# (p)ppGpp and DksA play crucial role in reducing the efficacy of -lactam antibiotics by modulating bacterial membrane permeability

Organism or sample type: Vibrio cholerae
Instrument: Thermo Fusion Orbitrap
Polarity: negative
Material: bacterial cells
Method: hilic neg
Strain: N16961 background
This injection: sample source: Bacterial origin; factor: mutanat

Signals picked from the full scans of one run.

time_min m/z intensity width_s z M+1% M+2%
0.05 123.902 4.6e4 15 - - -
0.05 167.837 2.1e4 6 - - -
0.08 136.862 1.6e4 11 - - -
0.08 125.899 1.3e4 10 - - -
0.14 305.082 2.1e4 7 - - -
0.14 231.979 5.4e3 11 - - -
0.14 261.893 5.1e3 12 - - -
0.17 158.847 1.7e4 34 - - -
0.17 220.853 1.3e4 34 - - -
0.20 213.056 1.6e4 11 - - -
0.20 187.861 5.1e3 34 - - -
0.23 222.850 8.7e3 44 - - -
0.26 184.886 7.6e3 41 - - -
0.29 186.883 6.3e3 18 - - -
0.32 125.035 4.9e3 51 - - -
0.35 155.002 4.7e4 41 - - -
0.35 726.452 5.6e3 35 - - -
0.38 536.527 5.4e3 32 - - -
0.38 548.709 5.3e3 12 - - -
0.41 124.001 5.0e3 50 - - -
0.44 532.696 5.2e3 41 - - -
0.49 164.839 1.9e4 50 - - -
0.49 676.434 4.9e3 19 - - -
0.55 102.064 5.4e3 28 - - -
0.55 776.293 5.0e3 28 - - -
0.58 130.996 7.1e3 44 - - -
0.64 336.781 5.8e3 41 - - -
0.70 243.006 6.2e3 21 - - -
0.70 760.320 5.9e3 7 - - -
0.70 219.176 5.4e3 25 - - -
0.70 507.581 5.3e3 12 - - -
0.70 474.776 5.0e3 14 - - -
0.73 112.985 3.5e4 18 - - -
0.73 169.877 7.8e3 16 - - -
0.73 361.713 5.7e3 35 - - -
0.76 430.674 5.1e3 39 - - -
0.76 596.482 4.9e3 12 - - -
0.79 194.906 1.3e4 9 - - -
0.79 748.341 6.1e3 7 - - -
0.82 213.880 1.2e4 12 - - -
0.82 177.903 7.2e3 18 - - -
0.82 328.749 5.3e3 27 - - -
0.85 117.929 2.6e4 14 - - -
0.85 118.918 1.5e4 12 - - -
0.85 143.915 1.4e4 14 - - -
0.85 281.121 7.9e3 7 - - -
0.88 259.816 2.4e4 5 - - -
0.88 519.204 1.6e4 7 - - -
0.88 377.141 1.3e4 5 - - -
0.88 100.933 6.7e3 16 - - -
0.91 341.078 6.0e4 7 - - -
0.91 423.161 5.4e4 9 - - -
0.91 381.232 4.7e4 7 - - -
0.91 399.117 4.4e4 7 - - -
0.91 385.101 4.4e4 7 - - -
0.91 659.466 4.4e4 7 - - -
0.91 279.164 3.5e4 7 - - -
0.91 413.133 2.3e4 7 - - -
0.91 425.258 1.9e4 7 - - -
0.91 437.177 1.6e4 7 - - -
0.91 387.098 1.6e4 7 - - -
0.91 391.156 1.2e4 7 - - -
0.91 657.450 1.2e4 11 - - -
0.94 323.169 5.6e4 7 - - -
0.94 309.154 4.2e4 5 - - -
0.94 337.184 4.0e4 7 - - -
0.94 395.130 3.9e4 7 - - -
0.94 249.150 1.8e4 16 - - -
0.94 371.086 1.1e4 7 - - -
0.94 489.278 1.0e4 9 - - -
0.94 469.284 1.0e4 7 - - -
0.97 759.519 4.2e4 7 - - -
0.97 118.992 4.1e4 7 - - -
0.97 321.174 3.4e4 7 - - -
0.97 843.480 2.1e4 7 - - -
0.97 285.134 1.8e4 11 - - -
0.97 341.179 1.2e4 7 - - -
1.03 645.450 3.8e4 7 - - -
1.03 643.435 3.0e4 7 - - -
1.03 671.466 2.7e4 7 - - -
1.06 443.247 6.0e4 5 - - -
1.06 267.233 5.2e4 9 - - -
1.06 241.145 3.9e4 7 - - -
1.06 279.233 3.8e4 7 - - -
1.06 627.521 2.4e4 9 - - -
1.06 379.226 2.4e4 7 - - -
1.06 355.208 2.3e4 7 - - -
1.06 315.254 1.8e4 12 - - -
1.06 195.139 1.8e4 7 - - -
1.06 433.228 1.3e4 9 - - -
1.06 207.139 1.3e4 11 - - -
1.09 223.170 5.7e4 7 - - -
1.09 408.206 5.4e4 7 - - -
1.09 337.143 4.9e4 7 - - -
1.09 367.189 4.9e4 5 - - -
1.09 277.166 4.5e4 9 - - -
1.09 221.155 3.8e4 12 - - -
1.09 273.207 3.0e4 7 - - -
1.09 283.228 2.1e4 7 - - -
1.09 617.224 1.3e4 9 - - -
1.09 257.212 1.3e4 11 - - -
1.09 291.161 1.1e4 11 - - -
1.11 297.047 5.9e4 7 - - -
1.11 351.218 5.2e4 7 - - -
1.11 642.410 5.1e4 7 - - -
1.11 313.239 4.6e4 11 - - -
1.11 574.423 4.4e4 7 - - -
1.11 430.354 4.3e4 7 - - -
1.11 329.153 3.7e4 9 - - -
1.11 225.025 2.7e4 7 - - -
1.11 311.223 2.4e4 9 - - -
1.11 184.831 1.2e4 12 - - -
1.11 135.971 1.1e4 9 - - -
1.14 395.244 4.3e4 9 - - -
1.14 225.150 2.8e4 11 - - -
1.14 193.087 2.1e4 5 - - -
1.17 166.040 4.5e4 11 - - -
1.17 110.958 3.9e4 5 - - -
1.17 163.040 3.4e4 7 - - -
1.17 531.260 2.8e4 7 - - -
1.17 169.087 2.1e4 12 - - -
1.17 253.098 1.7e4 7 - - -
1.17 492.181 1.6e4 11 - - -
1.17 227.165 1.4e4 12 - - -
1.17 164.072 1.4e4 18 - - -
1.17 177.092 1.3e4 14 - - -
1.17 283.155 1.1e4 9 - - -
1.17 315.145 1.0e4 9 - - -
1.17 139.975 7.8e3 20 - - -
1.20 209.155 4.7e4 7 - - -
1.20 505.208 4.6e4 7 - - -
1.20 135.895 4.4e4 9 - - -
1.20 119.947 3.7e4 11 - - -
1.20 126.017 3.4e4 9 - - -
1.20 137.918 3.0e4 7 - - -
1.20 180.067 2.8e4 9 - - -
1.20 155.071 2.6e4 9 - - -
1.20 565.220 2.3e4 9 - - -
1.20 132.900 1.9e4 11 - - -
1.20 283.192 1.4e4 7 - - -
1.20 359.171 1.2e4 7 - - -
1.20 150.002 1.1e4 41 - - -
1.23 187.134 5.9e4 7 - - -
1.23 153.019 4.8e4 7 - - -
1.23 305.161 2.8e4 7 - - -
1.23 317.161 2.8e4 7 - - -
1.23 199.134 2.5e4 7 - - -
1.23 113.061 2.5e4 12 - - -
1.23 115.004 2.3e4 12 - - -
1.23 363.203 1.7e4 9 - - -
1.23 141.092 1.4e4 14 - - -
1.23 111.045 7.5e3 16 - - -
1.23 123.902 7.2e3 27 - - -
1.23 95.050 6.8e3 12 - - -
1.26 129.092 5.4e4 14 - - -
1.26 317.127 4.5e4 7 - - -
1.26 164.035 2.9e4 11 - - -
1.26 177.056 2.8e4 9 - - -
1.26 257.176 2.6e4 7 - - -
1.26 185.118 2.5e4 9 - - -
1.26 369.192 2.1e4 7 - - -
1.26 746.498 1.9e4 7 - - -
1.26 185.082 1.8e4 12 - - -
1.26 728.524 1.8e4 7 - - -
1.26 317.197 1.6e4 7 - - -
1.26 243.124 1.5e4 7 - - -
1.26 329.161 1.4e4 9 - - -
1.26 201.113 1.3e4 7 - - -
1.26 299.150 1.3e4 9 - - -
1.26 387.203 1.1e4 9 - - -
1.26 345.156 1.0e4 7 - - -
1.29 313.120 6.1e4 11 - - -
1.29 126.002 5.9e4 7 - - -
1.29 581.241 5.2e4 5 - - -
1.29 716.524 4.9e4 7 - - -
1.29 147.045 4.4e4 5 - - -
1.29 364.271 4.4e4 5 - - -
1.29 157.087 4.4e4 14 - - -
1.29 136.040 4.2e4 9 - - -
1.29 409.236 4.1e4 5 - - -
1.29 548.240 3.5e4 5 - - -
1.29 227.013 3.5e4 7 - - -
1.29 526.211 3.2e4 5 - - -
1.29 634.446 2.8e4 5 - - -
1.29 313.129 2.8e4 11 - - -
1.29 259.155 2.7e4 9 - - -
1.29 145.087 2.6e4 7 - - -
1.29 199.098 2.6e4 9 - - -
1.29 468.237 2.5e4 5 - - -
1.29 742.540 2.4e4 7 - - -
1.29 206.082 2.3e4 7 - - -
1.29 99.009 2.3e4 12 - - -
1.29 122.037 2.3e4 7 - - -
1.29 159.103 2.2e4 7 - - -
1.29 123.045 2.2e4 7 - - -
1.29 243.160 2.1e4 5 - - -
1.29 257.114 2.0e4 5 - - -
1.29 173.118 1.9e4 9 - - -
1.29 215.093 1.9e4 7 - - -
1.29 187.098 1.8e4 9 - - -
1.29 500.658 1.8e4 9 - - -
1.29 273.135 1.7e4 18 - - -
1.29 257.140 1.7e4 7 - - -
1.29 171.066 1.7e4 9 - - -
1.29 74.025 1.5e4 5 - - -
1.29 259.119 1.5e4 9 - - -
1.29 227.129 1.3e4 11 - - -
1.29 340.226 1.3e4 7 - - -
1.29 127.076 1.3e4 9 - - -
1.29 159.065 1.2e4 12 - - -
1.29 173.082 1.2e4 7 - - -
1.29 198.041 9.9e3 9 - - -
1.29 201.077 9.6e3 9 - - -
1.29 257.103 9.3e3 7 - - -
1.29 85.029 7.7e3 30 - - -
1.32 161.082 5.9e4 7 - - -
1.32 158.061 5.2e4 12 - - -
1.32 80.917 4.7e4 9 - - -
1.32 78.919 4.1e4 11 - - -
1.32 157.050 3.5e4 11 - - -
1.32 224.166 2.7e4 7 - - -
1.32 83.050 2.4e4 9 - - -
1.32 99.045 1.9e4 21 - - -
1.32 271.167 1.8e4 16 - - -
1.32 384.251 1.8e4 7 - - -
1.32 499.650 1.5e4 7 - - -
1.32 158.046 1.2e4 7 - - -
1.32 958.519 1.1e4 7 - - -
1.32 114.056 7.4e3 18 - - -
1.35 600.390 5.3e4 9 1 39 -
1.35 117.056 4.4e4 12 - - -
1.35 145.014 3.1e4 11 - - -
1.35 201.025 2.5e4 18 - - -
1.35 328.224 2.3e4 11 - - -
1.35 514.325 2.3e4 11 - - -
1.35 398.266 2.1e4 14 - - -
1.35 119.017 2.0e4 25 - - -
1.35 420.169 1.6e4 7 - - -
1.35 418.171 1.3e4 7 - - -
1.35 142.917 1.1e4 7 - - -
1.35 140.986 1.1e4 21 - - -
1.35 130.087 9.7e3 41 - - -
1.35 143.035 6.3e3 20 - - -
1.38 231.950 5.4e4 9 - - -
1.38 232.976 5.2e4 16 - - -
1.38 143.915 4.9e4 11 - - -
1.38 176.039 4.6e4 18 - - -
1.38 202.987 3.3e4 16 - - -
1.38 261.138 2.9e4 12 - - -
1.38 401.241 1.8e4 11 - - -
1.38 236.971 1.7e4 18 - - -
1.38 154.849 1.2e4 9 - - -
1.38 227.005 9.1e3 11 - - -
1.38 152.851 7.9e3 9 - - -
1.38 139.040 6.8e3 18 - - -
1.38 232.950 6.6e3 7 - - -
1.41 132.946 6.0e4 20 - - -
1.41 356.104 5.7e4 12 1 17 -
1.41 134.047 4.7e4 18 - - -
1.41 112.988 3.9e4 25 - - -
1.41 296.082 3.5e4 14 - - -
1.41 342.088 2.6e4 12 - - -
1.41 234.976 2.5e4 16 - - -
1.41 99.926 2.3e4 23 - - -
1.41 116.972 2.1e4 18 - - -
1.41 263.973 1.3e4 7 - - -
1.41 160.941 1.3e4 9 - - -
1.41 290.840 1.2e4 9 - - -
1.41 93.034 1.2e4 12 - - -
1.41 314.731 1.1e4 9 - - -
1.41 158.995 1.1e4 23 - - -
1.41 314.885 1.1e4 9 - - -
1.41 143.978 1.0e4 23 - - -
1.41 192.959 9.3e3 25 - - -
1.41 338.930 7.2e3 7 - - -
1.41 240.798 6.8e3 9 - - -
1.41 171.947 6.3e3 7 - - -
1.41 254.968 5.4e3 9 - - -
1.41 386.666 4.9e3 7 - - -
1.44 118.931 6.0e4 14 - - -
1.44 174.023 4.3e4 20 - - -
1.44 229.989 4.1e4 9 - - -
1.44 118.918 3.5e4 21 - - -
1.44 133.050 3.5e4 11 - - -
1.44 294.121 3.1e4 11 - - -
1.44 285.182 2.6e4 12 - - -
1.44 247.956 1.9e4 11 - - -
1.44 120.928 1.8e4 30 - - -
1.44 106.041 1.7e4 14 - - -
1.44 102.957 1.5e4 12 - - -
1.44 263.135 1.2e4 9 - - -
1.44 300.869 1.1e4 21 - - -
1.44 272.000 1.0e4 7 - - -
1.44 109.041 1.0e4 34 - - -
1.44 71.014 9.0e3 35 - - -
1.44 292.838 8.6e3 9 - - -
1.44 268.793 8.4e3 7 - - -
1.44 280.812 8.4e3 9 - - -
1.44 254.983 8.2e3 7 - - -
1.44 231.982 8.2e3 7 - - -
1.44 312.734 7.7e3 9 - - -
1.44 388.664 7.3e3 7 - - -
1.44 91.030 7.1e3 18 - - -
1.44 324.914 6.8e3 9 - - -
1.44 380.889 6.2e3 16 - - -
1.44 257.985 6.1e3 9 - - -
1.44 169.877 5.6e3 9 - - -
1.44 390.661 5.2e3 7 - - -
1.47 317.099 5.4e4 11 - - -
1.47 340.126 4.8e4 12 - - -
1.47 303.084 2.3e4 9 - - -
1.47 257.078 1.7e4 14 - - -
1.47 147.030 1.1e4 14 - - -
1.47 95.025 1.0e4 12 - - -
1.47 152.072 8.9e3 7 - - -
1.47 266.796 8.1e3 7 - - -
1.47 282.809 7.3e3 9 - - -
1.47 108.022 6.2e3 14 - - -
1.47 316.882 5.9e3 7 - - -
1.47 88.040 4.9e3 23 - - -
1.50 117.929 3.2e4 21 - - -
1.50 138.056 2.8e4 12 - - -
1.50 320.074 1.8e4 11 - - -
1.50 98.967 1.7e4 21 - - -
1.50 157.863 1.6e4 11 - - -
1.50 213.880 1.6e4 9 - - -
1.50 688.383 1.6e4 9 - - -
1.50 261.893 1.4e4 11 - - -
1.50 135.902 1.3e4 12 - - -
1.50 114.934 1.2e4 39 - - -
1.50 686.387 1.2e4 11 - - -
1.50 190.861 8.4e3 9 - - -
1.50 121.944 8.1e3 11 - - -
1.50 116.072 8.1e3 20 - - -
1.53 201.040 6.0e4 21 - - -
1.53 336.692 5.5e4 9 - - -
1.53 484.557 5.3e4 7 - - -
1.53 318.720 5.1e4 7 - - -
1.53 556.492 4.0e4 9 - - -
1.53 96.970 3.9e4 20 - - -
1.53 558.489 3.7e4 9 - - -
1.53 314.726 3.3e4 9 - - -
1.53 410.624 3.3e4 9 - - -
1.53 201.802 3.0e4 9 - - -
1.53 242.790 3.0e4 11 - - -
1.53 466.585 2.9e4 7 - - -
1.53 554.495 2.9e4 9 - - -
1.53 464.588 2.9e4 7 - - -
1.53 392.653 2.9e4 7 - - -
1.53 404.632 2.9e4 9 - - -
1.53 540.518 2.8e4 7 - - -
1.53 390.656 2.8e4 7 - - -
1.53 542.515 2.5e4 7 - - -
1.53 486.554 2.5e4 7 - - -
1.53 632.422 2.3e4 9 - - -
1.53 240.793 2.3e4 9 - - -
1.53 630.425 2.3e4 12 - - -
1.53 468.583 2.2e4 7 - - -
1.53 478.565 2.2e4 9 - - -
1.53 706.355 2.1e4 11 - - -
1.53 616.448 2.0e4 9 - - -
1.53 560.487 1.9e4 11 - - -
1.53 155.911 1.8e4 7 - - -
1.53 708.352 1.8e4 9 - - -
1.53 538.521 1.8e4 7 - - -
1.53 154.869 1.8e4 7 - - -
1.53 320.717 1.8e4 9 - - -
1.53 704.357 1.8e4 9 - - -
1.53 614.451 1.7e4 9 - - -
1.53 690.381 1.7e4 9 - - -
1.53 612.454 1.7e4 7 - - -
1.53 628.427 1.7e4 9 - - -
1.53 634.420 1.6e4 12 - - -
1.53 244.787 1.6e4 7 - - -
1.53 412.622 1.5e4 5 - - -
1.53 157.908 1.4e4 7 - - -
1.53 692.378 1.3e4 7 - - -
1.53 338.689 1.3e4 9 - - -
1.53 156.866 1.2e4 12 - - -
1.53 988.108 1.1e4 9 - - -
1.53 702.360 1.1e4 9 - - -
1.53 118.927 1.1e4 18 - - -
1.53 552.498 1.0e4 9 - - -
1.53 544.513 9.9e3 12 - - -
1.53 782.284 9.3e3 9 - - -
1.53 188.056 9.2e3 20 - - -
1.53 241.083 8.4e3 7 - - -
1.53 778.290 8.1e3 7 - - -
1.53 279.233 5.7e3 21 - - -
1.53 406.949 5.2e3 14 - - -
1.53 210.000 5.0e3 7 - - -
1.56 277.060 4.9e4 11 1 12 34
1.56 222.968 4.4e4 11 - - -
1.56 166.835 4.1e4 12 - - -
1.56 208.935 4.0e4 11 - - -
1.56 130.889 3.9e4 11 - - -
1.56 300.193 3.4e4 14 - - -
1.56 164.838 3.1e4 11 - - -
1.56 100.933 3.0e4 9 - - -
1.56 166.984 2.8e4 20 - - -
